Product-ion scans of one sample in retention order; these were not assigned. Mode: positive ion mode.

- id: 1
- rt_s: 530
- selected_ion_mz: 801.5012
175.132 ... 12; 191.033 ... 11; 219.024 ... 23; 235.027 ... 9; 237.035 ... 11; 263.016 ... 11; 265.023 ... 10; 281.023 ... 13; 309.021 ... 15; 337.012 ... 10;
355.030 ... 100; 356.021 ... 14; 357.033 ... 11; 411.098 ... 11; 505.345 ... 11; 541.222 ... 11; 597.283 ... 21; 598.292 ... 18; 727.434 ... 32; 728.431 ... 14;
799.561 ... 18; 799.618 ... 9
END

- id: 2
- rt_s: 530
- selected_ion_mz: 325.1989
135.113 ... 7; 186.198 ... 9; 189.105 ... 5; 214.044 ... 7; 261.885 ... 5; 263.226 ... 6; 265.158 ... 4; 267.087 ... 5; 267.128 ... 3; 269.123 ... 5;
306.287 ... 6; 325.197 ... 100
END

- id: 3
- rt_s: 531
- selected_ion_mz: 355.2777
173.140 ... 13; 207.129 ... 15; 283.169 ... 5; 283.261 ... 16; 314.297 ... 10; 336.271 ... 8; 355.275 ... 100
END

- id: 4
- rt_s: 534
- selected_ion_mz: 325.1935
97.062 ... 86; 197.109 ... 96; 213.054 ... 100; 287.159 ... 31; 308.196 ... 46
END

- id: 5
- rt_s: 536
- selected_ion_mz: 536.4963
95.079 ... 75; 119.081 ... 66; 131.056 ... 54; 161.132 ... 61; 167.103 ... 47; 215.168 ... 53; 227.122 ... 49; 235.120 ... 49; 255.231 ... 59; 256.268 ... 42;
280.240 ... 68; 280.265 ... 89; 282.277 ... 64; 292.227 ... 46; 294.209 ... 65; 313.179 ... 42; 347.162 ... 45; 365.188 ... 47; 390.272 ... 50; 519.466 ... 40;
534.353 ... 55; 534.403 ... 100
END

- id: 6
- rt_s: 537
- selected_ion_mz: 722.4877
262.223 ... 17; 316.281 ... 15; 337.097 ... 20; 340.341 ... 13; 351.215 ... 12; 369.362 ... 13; 383.150 ... 22; 421.366 ... 13; 439.202 ... 59; 495.264 ... 50;
496.270 ... 31; 523.354 ... 16; 551.237 ... 23; 551.324 ... 50; 552.336 ... 28; 607.350 ... 20; 607.396 ... 21; 608.402 ... 15; 663.456 ... 100; 664.407 ... 25;
664.475 ... 31; 685.440 ... 19
END

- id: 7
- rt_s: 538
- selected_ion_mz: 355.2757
222.038 ... 23; 267.259 ... 4; 353.191 ... 19; 353.310 ... 15; 355.271 ... 100
END

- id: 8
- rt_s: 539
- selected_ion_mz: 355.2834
352.730 ... 5; 353.265 ... 11; 355.279 ... 100
END

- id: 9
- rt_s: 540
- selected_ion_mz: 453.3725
137.135 ... 11; 168.138 ... 11; 171.113 ... 10; 175.011 ... 11; 179.181 ... 30; 180.109 ... 12; 185.104 ... 13; 189.157 ... 13; 191.181 ... 13; 201.156 ... 14;
203.180 ... 45; 209.160 ... 11; 215.141 ... 12; 217.192 ... 16; 255.210 ... 10; 263.166 ... 13; 303.237 ... 17; 393.332 ... 15; 393.361 ... 12; 435.315 ... 10;
451.371 ... 12; 453.366 ... 100
END

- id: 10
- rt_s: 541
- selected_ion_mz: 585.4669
95.081 ... 7; 189.111 ... 9; 197.110 ... 9; 244.203 ... 10; 259.161 ... 8; 261.227 ... 9; 280.191 ... 9; 289.244 ... 8; 303.180 ... 8; 324.262 ... 9;
325.265 ... 10; 366.137 ... 8; 397.379 ... 7; 398.347 ... 7; 398.392 ... 11; 410.416 ... 7; 411.347 ... 33; 412.353 ... 14; 413.370 ... 11; 583.354 ... 13;
583.437 ... 22; 585.466 ... 100
END

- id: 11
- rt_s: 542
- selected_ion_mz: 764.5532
159.124 ... 8; 193.131 ... 5; 199.162 ... 8; 233.180 ... 6; 235.146 ... 5; 258.140 ... 8; 283.265 ... 9; 297.227 ... 5; 320.162 ... 5; 383.315 ... 6;
389.252 ... 5; 407.249 ... 6; 425.308 ... 5; 427.376 ... 5; 461.286 ... 5; 466.382 ... 5; 469.336 ... 5; 486.314 ... 5; 612.893 ... 8; 762.507 ... 5;
762.566 ... 7; 764.560 ... 100
END

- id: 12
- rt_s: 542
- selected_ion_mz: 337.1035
97.106 ... 4; 190.978 ... 1; 193.171 ... 2; 201.165 ... 3; 224.138 ... 1; 240.221 ... 2; 310.276 ... 2; 324.695 ... 3; 335.142 ... 2; 335.213 ... 2;
337.100 ... 100
END

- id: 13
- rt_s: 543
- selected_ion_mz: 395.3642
81.069 ... 40; 98.061 ... 52; 107.086 ... 66; 111.115 ... 59; 121.105 ... 52; 134.078 ... 60; 135.109 ... 53; 145.102 ... 88; 159.105 ... 100; 187.154 ... 47;
201.164 ... 41; 213.160 ... 51; 221.228 ... 51; 271.267 ... 49; 275.255 ... 49; 289.298 ... 82; 302.239 ... 49; 337.105 ... 49; 361.222 ... 63; 393.266 ... 52;
393.337 ... 90; 393.379 ... 38
END

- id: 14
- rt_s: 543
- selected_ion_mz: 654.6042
119.091 ... 13; 123.117 ... 15; 125.095 ... 14; 175.119 ... 21; 187.125 ... 13; 189.110 ... 17; 193.106 ... 15; 262.201 ... 17; 262.250 ... 17; 263.260 ... 27;
280.255 ... 41; 281.264 ... 20; 298.281 ... 19; 337.111 ... 100; 338.097 ... 31; 353.244 ... 15; 399.213 ... 15; 411.353 ... 37; 636.512 ... 16; 636.572 ... 22;
651.529 ... 33; 654.608 ... 83
END

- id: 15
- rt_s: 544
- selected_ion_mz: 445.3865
115.075 ... 100; 127.149 ... 18; 139.150 ... 21; 149.019 ... 27; 157.127 ... 27; 175.153 ... 20; 191.130 ... 19; 192.124 ... 18; 197.220 ... 20; 203.134 ... 19;
217.166 ... 13; 255.259 ... 16; 256.271 ... 13; 259.240 ... 12; 270.228 ... 17; 291.258 ... 18; 301.141 ... 25; 317.284 ... 25; 383.330 ... 15; 383.364 ... 12;
443.316 ... 19; 443.366 ... 26
END

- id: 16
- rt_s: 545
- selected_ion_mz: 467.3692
95.090 ... 14; 182.120 ... 7; 189.113 ... 10; 221.105 ... 13; 231.155 ... 5; 348.860 ... 4; 370.341 ... 8; 399.192 ... 8; 410.406 ... 12; 464.749 ... 7;
465.335 ... 14; 465.373 ... 19; 467.363 ... 100
END

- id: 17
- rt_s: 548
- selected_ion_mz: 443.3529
99.025 ... 71; 109.104 ... 67; 115.075 ... 52; 127.110 ... 85; 163.048 ... 66; 163.118 ... 100; 167.108 ... 81; 173.135 ... 58; 179.050 ... 18; 190.152 ... 82;
233.187 ... 71; 249.199 ... 25; 287.093 ... 36; 289.272 ... 29; 313.286 ... 73; 315.209 ... 67; 389.164 ... 48; 396.363 ... 36; 404.879 ... 59; 425.355 ... 78;
426.371 ... 44
END

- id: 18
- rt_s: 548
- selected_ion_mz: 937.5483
115.113 ... 7; 209.195 ... 7; 251.129 ... 10; 307.266 ... 7; 323.251 ... 7; 392.224 ... 9; 653.408 ... 8; 677.269 ... 7; 696.243 ... 7; 752.375 ... 8;
779.401 ... 10; 807.359 ... 8; 808.367 ... 7; 808.417 ... 14; 881.447 ... 11; 881.495 ... 13; 882.503 ... 9; 933.674 ... 7; 935.440 ... 7; 935.545 ... 17;
935.629 ... 8; 937.549 ... 100
END

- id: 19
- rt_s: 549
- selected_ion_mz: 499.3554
95.094 ... 57; 125.063 ... 84; 126.927 ... 30; 151.098 ... 65; 215.100 ... 100; 254.007 ... 19; 396.381 ... 59; 415.404 ... 94; 457.264 ... 49; 470.399 ... 37;
479.416 ... 79; 480.383 ... 37; 497.397 ... 71
END

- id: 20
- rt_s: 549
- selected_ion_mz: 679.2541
169.110 ... 11; 178.104 ... 10; 213.168 ... 13; 235.109 ... 12; 235.199 ... 10; 248.154 ... 10; 337.101 ... 51; 339.124 ... 12; 365.080 ... 16; 365.135 ... 100;
365.192 ... 12; 366.142 ... 38; 387.245 ... 10; 399.293 ... 20; 425.208 ... 10; 502.419 ... 14; 661.542 ... 10; 664.591 ... 15; 676.496 ... 18; 676.562 ... 10;
677.455 ... 11; 677.526 ... 16
END

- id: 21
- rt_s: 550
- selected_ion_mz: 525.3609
101.063 ... 73; 116.051 ... 41; 137.143 ... 44; 153.134 ... 50; 162.994 ... 33; 164.080 ... 36; 176.144 ... 58; 211.119 ... 50; 232.086 ... 33; 239.156 ... 40;
249.185 ... 51; 283.260 ... 42; 313.332 ... 49; 366.247 ... 37; 367.280 ... 63; 396.338 ... 49; 422.343 ... 34; 492.743 ... 37; 505.333 ... 41; 522.571 ... 31;
523.281 ... 46; 523.436 ... 100
END

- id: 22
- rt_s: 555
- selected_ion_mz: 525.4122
119.077 ... 14; 125.119 ... 17; 161.129 ... 19; 201.124 ... 11; 236.233 ... 10; 243.110 ... 14; 262.259 ... 16; 265.245 ... 10; 296.255 ... 12; 381.388 ... 14;
391.371 ... 8; 394.303 ... 12; 451.374 ... 8; 493.408 ... 11; 504.467 ... 8; 504.495 ... 11; 506.407 ... 9; 522.415 ... 21; 522.477 ... 28; 522.601 ... 8;
523.038 ... 11; 525.411 ... 100
END

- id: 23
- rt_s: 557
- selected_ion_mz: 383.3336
95.076 ... 7; 129.117 ... 2; 133.105 ... 2; 149.109 ... 6; 190.135 ... 6; 200.150 ... 6; 227.194 ... 9; 239.240 ... 8; 244.179 ... 7; 248.243 ... 7;
257.168 ... 13; 353.182 ... 2; 365.325 ... 4; 366.324 ... 4; 367.195 ... 7; 381.341 ... 6; 383.329 ... 100
END

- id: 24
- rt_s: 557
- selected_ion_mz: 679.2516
133.084 ... 8; 134.102 ... 9; 179.113 ... 8; 243.210 ... 8; 283.256 ... 8; 337.096 ... 67; 340.063 ... 9; 363.273 ... 8; 365.138 ... 100; 365.212 ... 8;
366.136 ... 27; 394.065 ... 7; 394.163 ... 10; 424.294 ... 8; 451.261 ... 8; 482.299 ... 9; 492.282 ... 7; 662.516 ... 8; 676.507 ... 15; 676.549 ... 15;
677.495 ... 15; 677.634 ... 9
END

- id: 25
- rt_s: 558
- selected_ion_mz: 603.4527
109.103 ... 15; 114.093 ... 17; 149.123 ... 21; 164.130 ... 16; 175.078 ... 12; 219.103 ... 16; 221.112 ... 17; 291.136 ... 12; 315.115 ... 14; 317.174 ... 13;
319.141 ... 15; 319.184 ... 100; 320.151 ... 15; 320.190 ... 42; 322.239 ... 24; 413.378 ... 21; 455.387 ... 18; 458.407 ... 13; 588.475 ... 16; 589.480 ... 13;
601.479 ... 35; 603.445 ... 50
END

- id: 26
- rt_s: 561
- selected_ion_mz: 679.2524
119.082 ... 11; 169.150 ... 9; 182.149 ... 9; 197.231 ... 7; 256.245 ... 10; 274.191 ... 7; 279.196 ... 7; 307.274 ... 8; 308.258 ... 7; 313.309 ... 8;
325.285 ... 8; 337.103 ... 44; 338.101 ... 18; 339.107 ... 12; 365.029 ... 10; 365.131 ... 100; 366.131 ... 30; 367.127 ... 7; 397.401 ... 9; 534.423 ... 8;
677.478 ... 18; 677.537 ... 19
END

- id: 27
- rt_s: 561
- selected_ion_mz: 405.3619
95.090 ... 100; 111.083 ... 67; 163.078 ... 71; 164.053 ... 71; 167.105 ... 57; 169.109 ... 68; 181.120 ... 67; 185.139 ... 38; 219.160 ... 62; 223.173 ... 72;
229.194 ... 96; 262.110 ... 87; 263.254 ... 88; 335.731 ... 61; 337.048 ... 100; 337.092 ... 58; 389.373 ... 51; 403.341 ... 43; 403.678 ... 49
END

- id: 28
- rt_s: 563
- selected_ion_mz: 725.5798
97.102 ... 4; 163.076 ... 4; 201.159 ... 4; 263.234 ... 4; 327.142 ... 4; 363.366 ... 4; 389.241 ... 4; 409.254 ... 5; 411.362 ... 4; 443.325 ... 7;
534.368 ... 4; 545.463 ... 4; 551.313 ... 5; 663.451 ... 4; 705.541 ... 4; 722.502 ... 4; 722.536 ... 5; 722.599 ... 4; 723.429 ... 5; 723.574 ... 83;
723.685 ... 4; 725.580 ... 100
END

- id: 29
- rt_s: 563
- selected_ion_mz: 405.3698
139.076 ... 13; 163.081 ... 21; 163.111 ... 6; 164.075 ... 13; 181.135 ... 7; 196.135 ... 4; 223.122 ... 5; 226.176 ... 11; 271.238 ... 7; 307.220 ... 10;
307.262 ... 14; 335.305 ... 12; 337.059 ... 8; 358.812 ... 12; 359.143 ... 10; 405.371 ... 100
END

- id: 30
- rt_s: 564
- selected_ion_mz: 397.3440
91.054 ... 4; 97.044 ... 5; 145.103 ... 4; 147.117 ... 5; 157.088 ... 4; 159.115 ... 11; 161.090 ... 9; 175.107 ... 4; 177.164 ... 4; 194.216 ... 6;
199.152 ... 6; 205.161 ... 4; 221.219 ... 8; 255.213 ... 6; 261.255 ... 8; 275.244 ... 4; 289.289 ... 5; 337.098 ... 4; 339.302 ... 5; 395.289 ... 4;
395.350 ... 8; 397.340 ... 100
END

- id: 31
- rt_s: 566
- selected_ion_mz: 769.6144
117.092 ... 5; 196.198 ... 5; 223.142 ... 6; 233.224 ... 6; 262.245 ... 21; 284.249 ... 6; 291.228 ... 5; 411.170 ... 5; 429.380 ... 5; 459.294 ... 5;
487.375 ... 5; 493.344 ... 5; 506.307 ... 7; 572.525 ... 5; 590.538 ... 13; 752.573 ... 17; 753.606 ... 7; 766.592 ... 6; 767.491 ... 5; 767.528 ... 9;
767.601 ... 24; 769.612 ... 100
END

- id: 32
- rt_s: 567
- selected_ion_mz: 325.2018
167.111 ... 16; 273.182 ... 20; 283.143 ... 15; 325.202 ... 100
END

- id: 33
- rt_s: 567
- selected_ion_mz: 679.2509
126.143 ... 13; 205.185 ... 11; 267.146 ... 11; 283.252 ... 36; 333.257 ... 11; 337.104 ... 100; 337.999 ... 11; 338.111 ... 13; 365.081 ... 12; 365.142 ... 97;
366.048 ... 19; 366.108 ... 15; 366.141 ... 46; 375.231 ... 11; 383.351 ... 14; 393.259 ... 15; 423.351 ... 17; 553.268 ... 11; 676.533 ... 11; 676.590 ... 19;
677.533 ... 35; 677.564 ... 44
END

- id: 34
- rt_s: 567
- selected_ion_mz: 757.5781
99.077 ... 5; 101.100 ... 5; 175.139 ... 4; 227.200 ... 5; 262.255 ... 7; 263.254 ... 6; 265.212 ... 5; 277.216 ... 6; 279.177 ... 5; 283.083 ... 4;
337.100 ... 5; 385.306 ... 5; 399.330 ... 6; 411.361 ... 5; 425.324 ... 4; 445.238 ... 4; 567.117 ... 4; 754.579 ... 6; 754.623 ... 6; 755.530 ... 8;
755.583 ... 14; 757.583 ... 100
END

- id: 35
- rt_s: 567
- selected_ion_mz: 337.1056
201.134 ... 5; 203.103 ... 3; 230.763 ... 2; 280.270 ... 2; 304.175 ... 4; 304.706 ... 5; 321.320 ... 4; 322.298 ... 1; 337.105 ... 100
END

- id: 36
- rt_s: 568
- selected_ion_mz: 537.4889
99.044 ... 13; 107.086 ... 25; 109.080 ... 14; 119.070 ... 16; 161.101 ... 17; 176.144 ... 11; 193.153 ... 13; 223.142 ... 11; 250.169 ... 17; 257.225 ... 10;
262.248 ... 30; 263.216 ... 10; 263.236 ... 21; 281.193 ... 11; 381.790 ... 17; 408.748 ... 10; 489.803 ... 16; 490.810 ... 14; 518.497 ... 15; 519.425 ... 10;
535.418 ... 10; 537.483 ... 100
END

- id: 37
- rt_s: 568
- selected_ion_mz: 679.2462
165.106 ... 14; 196.145 ... 14; 235.121 ... 14; 284.274 ... 14; 299.156 ... 17; 305.092 ... 15; 333.278 ... 15; 337.104 ... 56; 338.100 ... 26; 361.238 ... 15;
365.129 ... 100; 366.142 ... 69; 367.156 ... 19; 425.373 ... 14; 675.643 ... 14; 676.505 ... 14; 676.598 ... 14; 676.638 ... 17; 677.390 ... 16; 677.443 ... 18;
677.487 ... 56; 677.550 ... 46
END

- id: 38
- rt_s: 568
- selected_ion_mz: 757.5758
185.069 ... 83; 194.161 ... 64; 199.089 ... 77; 227.186 ... 59; 248.187 ... 55; 275.196 ... 59; 292.224 ... 56; 311.212 ... 55; 325.311 ... 57; 347.227 ... 56;
347.251 ... 89; 351.199 ... 61; 363.222 ... 59; 388.220 ... 56; 411.364 ... 82; 459.314 ... 59; 502.340 ... 59; 573.364 ... 77; 753.638 ... 59; 754.554 ... 100;
754.616 ... 91; 755.615 ... 95
END

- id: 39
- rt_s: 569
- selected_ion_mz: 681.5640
141.092 ... 9; 187.133 ... 9; 191.101 ... 7; 214.162 ... 7; 251.051 ... 7; 267.119 ... 7; 301.188 ... 8; 311.286 ... 8; 337.108 ... 39; 338.048 ... 8;
365.087 ... 22; 365.133 ... 70; 366.105 ... 18; 366.142 ... 24; 523.502 ... 8; 625.410 ... 8; 625.499 ... 8; 678.533 ... 17; 678.569 ... 8; 679.441 ... 8;
679.548 ... 57; 681.556 ... 100
END

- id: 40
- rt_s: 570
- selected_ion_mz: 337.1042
109.102 ... 7; 198.185 ... 4; 337.104 ... 100
END

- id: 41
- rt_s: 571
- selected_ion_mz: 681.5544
127.074 ... 9; 171.126 ... 6; 197.183 ... 7; 217.035 ... 8; 251.239 ... 7; 295.194 ... 9; 311.229 ... 9; 337.095 ... 40; 338.106 ... 21; 365.079 ... 8;
365.133 ... 71; 366.138 ... 19; 389.299 ... 7; 395.250 ... 9; 430.324 ... 7; 460.441 ... 8; 502.260 ... 7; 553.406 ... 8; 678.476 ... 9; 678.541 ... 13;
679.538 ... 46; 681.560 ... 100
END

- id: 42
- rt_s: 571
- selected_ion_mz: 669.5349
143.105 ... 6; 190.116 ... 5; 227.198 ... 4; 233.148 ... 6; 243.129 ... 4; 252.204 ... 5; 271.260 ... 5; 291.224 ... 5; 302.926 ... 4; 325.209 ... 4;
355.982 ... 5; 357.218 ... 5; 385.251 ... 5; 387.218 ... 6; 429.234 ... 5; 470.364 ... 5; 503.332 ... 6; 626.354 ... 5; 667.428 ... 5; 667.457 ... 6;
667.550 ... 5; 669.531 ... 100
END

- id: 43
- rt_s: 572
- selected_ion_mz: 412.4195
97.107 ... 14; 191.159 ... 18; 228.162 ... 27; 234.019 ... 11; 237.098 ... 9; 243.157 ... 12; 275.241 ... 12; 329.312 ... 10; 384.954 ... 20; 392.235 ... 15;
410.303 ... 18; 410.335 ... 12; 410.405 ... 11; 412.417 ... 100
END

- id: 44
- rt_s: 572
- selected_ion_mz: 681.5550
191.001 ... 5; 244.171 ... 6; 251.180 ... 7; 337.102 ... 50; 337.226 ... 6; 338.093 ... 5; 365.134 ... 64; 366.141 ... 29; 394.264 ... 6; 401.199 ... 5;
401.240 ... 9; 422.241 ... 5; 423.312 ... 7; 438.256 ... 7; 509.356 ... 5; 551.406 ... 5; 591.483 ... 5; 599.897 ... 5; 678.536 ... 9; 679.543 ... 22;
679.634 ... 5; 681.557 ... 100
END

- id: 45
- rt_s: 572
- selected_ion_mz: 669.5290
95.084 ... 58; 173.143 ... 65; 226.194 ... 45; 227.200 ... 35; 244.150 ... 47; 262.109 ... 52; 267.151 ... 39; 280.212 ... 35; 313.285 ... 53; 317.124 ... 44;
325.200 ... 42; 326.154 ... 42; 342.232 ... 38; 365.130 ... 35; 396.329 ... 38; 412.240 ... 35; 421.327 ... 50; 440.266 ... 38; 592.467 ... 39; 627.730 ... 35;
666.607 ... 35; 667.528 ... 100
END

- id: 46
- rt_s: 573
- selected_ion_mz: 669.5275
116.071 ... 3; 150.970 ... 3; 295.187 ... 5; 296.186 ... 2; 313.163 ... 3; 313.282 ... 2; 325.194 ... 5; 339.283 ... 2; 365.130 ... 4; 387.207 ... 3;
388.290 ... 2; 396.401 ... 2; 411.264 ... 2; 420.169 ... 2; 505.337 ... 2; 601.893 ... 2; 639.518 ... 2; 648.568 ... 2; 652.504 ... 3; 667.379 ... 3;
667.527 ... 4; 669.529 ... 100
END

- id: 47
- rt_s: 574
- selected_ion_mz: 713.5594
99.082 ... 8; 117.082 ... 8; 222.149 ... 9; 227.199 ... 9; 291.220 ... 8; 296.248 ... 7; 314.194 ... 8; 333.255 ... 8; 385.174 ... 8; 389.247 ... 12;
398.341 ... 8; 407.365 ... 9; 432.274 ... 8; 447.273 ... 9; 466.292 ... 9; 505.338 ... 14; 545.422 ... 9; 563.348 ... 9; 679.441 ... 14; 711.523 ... 10;
711.603 ... 8; 713.563 ... 100
END

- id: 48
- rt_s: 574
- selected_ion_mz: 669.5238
100.112 ... 2; 153.089 ... 3; 228.210 ... 3; 255.213 ... 2; 261.228 ... 2; 295.192 ... 3; 309.291 ... 3; 325.204 ... 2; 339.308 ... 2; 361.989 ... 2;
365.130 ... 4; 366.171 ... 2; 385.248 ... 3; 415.214 ... 3; 417.324 ... 3; 440.392 ... 2; 469.336 ... 3; 652.478 ... 3; 666.522 ... 3; 667.420 ... 3;
667.545 ... 3; 669.524 ... 100
END

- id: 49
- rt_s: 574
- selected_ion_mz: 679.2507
161.131 ... 7; 167.118 ... 6; 190.115 ... 6; 213.124 ... 8; 219.090 ... 7; 245.174 ... 7; 283.257 ... 18; 284.193 ... 7; 284.254 ... 7; 302.243 ... 6;
337.080 ... 25; 337.102 ... 36; 338.109 ... 6; 339.313 ... 7; 340.242 ... 7; 365.133 ... 100; 366.147 ... 23; 369.359 ... 10; 370.279 ... 6; 397.290 ... 6;
399.293 ... 8; 677.535 ... 33
END

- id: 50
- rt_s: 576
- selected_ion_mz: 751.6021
99.046 ... 4; 227.201 ... 5; 237.185 ... 3; 272.066 ... 3; 272.275 ... 3; 289.082 ... 3; 310.299 ... 4; 311.220 ... 3; 311.271 ... 3; 335.176 ... 3;
336.211 ... 3; 375.221 ... 3; 396.383 ... 3; 459.132 ... 4; 470.328 ... 4; 485.344 ... 4; 549.440 ... 3; 579.495 ... 3; 747.682 ... 3; 748.527 ... 3;
749.491 ... 3; 751.602 ... 100
END

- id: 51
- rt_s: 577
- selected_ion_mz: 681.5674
107.091 ... 5; 121.091 ... 8; 164.106 ... 6; 249.246 ... 5; 275.118 ... 5; 281.216 ... 5; 305.105 ... 5; 337.098 ... 26; 338.112 ... 13; 357.325 ... 6;
365.053 ... 5; 365.140 ... 63; 366.130 ... 18; 367.121 ... 6; 371.256 ... 6; 411.308 ... 5; 425.325 ... 6; 441.345 ... 6; 645.482 ... 10; 679.454 ... 5;
679.557 ... 8; 681.563 ... 100
END

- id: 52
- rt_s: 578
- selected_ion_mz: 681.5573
159.125 ... 4; 189.160 ... 3; 193.163 ... 3; 259.913 ... 4; 279.165 ... 4; 283.244 ... 3; 283.265 ... 4; 325.255 ... 4; 337.006 ... 4; 337.103 ... 15;
338.106 ... 8; 365.132 ... 28; 366.143 ... 9; 367.134 ... 4; 371.193 ... 3; 396.319 ... 4; 439.195 ... 4; 607.504 ... 4; 645.440 ... 4; 679.571 ... 7;
679.751 ... 3; 681.563 ... 100
END

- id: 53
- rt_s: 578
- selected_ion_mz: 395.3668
117.074 ... 18; 119.089 ... 21; 133.097 ... 50; 135.121 ... 15; 147.107 ... 19; 155.063 ... 20; 159.108 ... 29; 175.147 ... 18; 177.118 ... 16; 201.169 ... 12;
241.174 ... 21; 242.182 ... 19; 247.251 ... 13; 255.200 ... 28; 289.291 ... 15; 295.261 ... 19; 298.240 ... 12; 301.283 ... 19; 337.097 ... 15; 337.123 ... 15;
393.236 ... 15; 395.370 ... 100
END

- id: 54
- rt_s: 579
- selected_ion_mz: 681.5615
137.123 ... 2; 163.112 ... 3; 165.156 ... 2; 205.186 ... 2; 239.131 ... 3; 243.094 ... 2; 260.188 ... 3; 312.244 ... 3; 332.263 ... 2; 337.108 ... 13;
338.106 ... 5; 355.288 ... 2; 359.241 ... 2; 365.135 ... 21; 366.133 ... 9; 367.151 ... 5; 425.237 ... 3; 427.251 ... 3; 429.388 ... 3; 679.554 ... 6;
679.638 ... 2; 681.562 ... 100
END

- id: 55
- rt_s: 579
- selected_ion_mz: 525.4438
159.077 ... 5; 183.198 ... 4; 233.734 ... 2; 236.058 ... 2; 270.244 ... 5; 288.248 ... 7; 337.070 ... 4; 366.096 ... 2; 411.375 ... 4; 491.321 ... 3;
501.223 ... 4; 509.220 ... 3; 509.410 ... 3; 522.378 ... 2; 522.550 ... 4; 523.418 ... 3; 525.447 ... 100
END

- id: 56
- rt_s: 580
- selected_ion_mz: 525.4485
76.981 ... 2; 225.104 ... 7; 355.270 ... 5; 424.337 ... 5; 425.435 ... 5; 442.421 ... 5; 476.191 ... 4; 505.076 ... 4; 511.223 ... 8; 518.005 ... 2;
523.461 ... 5; 525.451 ... 100
END

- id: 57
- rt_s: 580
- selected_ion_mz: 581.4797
93.069 ... 5; 109.099 ... 7; 245.220 ... 7; 262.248 ... 18; 297.249 ... 12; 301.125 ... 8; 301.182 ... 5; 305.229 ... 7; 367.165 ... 6; 399.272 ... 6;
544.204 ... 5; 544.497 ... 8; 545.510 ... 11; 562.430 ... 6; 562.481 ... 18; 562.514 ... 21; 563.533 ... 13; 564.508 ... 8; 565.499 ... 6; 567.367 ... 6;
579.497 ... 7; 581.471 ... 100
END

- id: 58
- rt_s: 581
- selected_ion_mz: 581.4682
95.083 ... 4; 157.096 ... 3; 244.182 ... 4; 265.144 ... 4; 265.893 ... 2; 279.237 ... 4; 280.270 ... 4; 297.240 ... 2; 299.172 ... 6; 300.269 ... 3;
311.127 ... 4; 312.117 ... 3; 329.378 ... 6; 353.322 ... 3; 396.361 ... 4; 411.358 ... 3; 560.434 ... 5; 562.581 ... 3; 575.204 ... 3; 579.411 ... 4;
579.484 ... 4; 581.474 ... 100
END

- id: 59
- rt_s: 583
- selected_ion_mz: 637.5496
135.121 ... 63; 227.132 ... 71; 239.128 ... 48; 261.188 ... 50; 262.233 ... 100; 282.203 ... 54; 288.824 ... 54; 309.205 ... 48; 315.295 ... 66; 325.197 ... 48;
339.268 ... 85; 352.216 ... 88; 353.271 ... 49; 355.261 ... 83; 356.359 ... 68; 406.303 ... 65; 437.277 ... 48; 443.313 ... 76; 451.083 ... 49; 618.490 ... 54;
619.326 ... 48; 634.484 ... 65
END

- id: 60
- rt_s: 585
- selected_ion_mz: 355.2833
221.904 ... 100
END

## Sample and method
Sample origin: Homo sapiens
Acquired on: maXis
Method: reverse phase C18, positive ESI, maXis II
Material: skin swab
Treatment: decomposition of donor body outdoors
Clinical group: deceased
Extract: 80% methanol
Study: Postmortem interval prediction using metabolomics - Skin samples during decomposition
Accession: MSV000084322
